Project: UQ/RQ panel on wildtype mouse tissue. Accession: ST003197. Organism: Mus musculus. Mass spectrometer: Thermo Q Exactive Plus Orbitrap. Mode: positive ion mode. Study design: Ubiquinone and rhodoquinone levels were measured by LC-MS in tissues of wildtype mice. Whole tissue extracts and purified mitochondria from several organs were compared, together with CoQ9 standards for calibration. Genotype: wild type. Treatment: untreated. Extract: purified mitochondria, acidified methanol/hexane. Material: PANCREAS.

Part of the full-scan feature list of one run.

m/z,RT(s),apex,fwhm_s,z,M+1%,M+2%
878.549,49,5.2e4,1,-,-,-
892.481,49,4.8e4,2,-,-,-
755.573,49,3.3e4,18,-,-,-
890.436,49,1.1e5,7,-,-,-
828.557,49,4.2e4,2,-,-,-
773.601,49,4.0e4,4,-,-,-
767.553,49,3.6e4,5,-,-,-
929.579,49,3.1e4,1,-,-,-
928.614,49,5.4e4,2,-,-,-
819.603,49,5.0e4,28,-,-,-
861.497,50,5.4e4,2,-,-,-
912.559,50,4.0e4,2,-,-,-
851.562,50,3.5e4,3,-,-,-
918.543,50,3.4e4,5,-,-,-
932.509,50,3.1e4,1,-,-,-
826.573,51,4.2e4,1,1,59,-
861.498,51,6.1e4,4,-,-,-
822.543,51,4.1e4,1,-,-,-
929.600,51,3.5e4,1,-,-,-
817.569,51,3.1e4,8,-,-,-
943.489,51,3.6e4,9,-,-,-
928.581,51,5.3e4,68,-,-,-
822.554,51,4.1e4,2,-,-,-
907.523,51,4.0e4,1,-,-,-
932.514,51,3.6e4,1,-,-,-
863.537,52,5.6e4,12,-,-,-
798.546,52,5.3e4,1,-,-,-
878.539,52,5.6e4,1,-,-,-
745.583,52,3.5e4,8,-,-,-
729.560,52,4.5e4,52,-,-,-
864.545,52,4.7e4,2,-,-,-
795.582,52,3.8e4,8,-,-,-
929.567,52,3.3e4,1,-,-,-
773.620,52,3.2e4,1,-,-,-
891.443,52,6.0e4,9,-,-,-
798.554,52,5.7e4,2,-,-,-
816.545,52,5.3e4,2,-,-,-
830.577,53,3.9e4,2,-,-,-
864.534,53,3.8e4,4,-,-,-
879.526,53,3.5e4,5,-,-,-
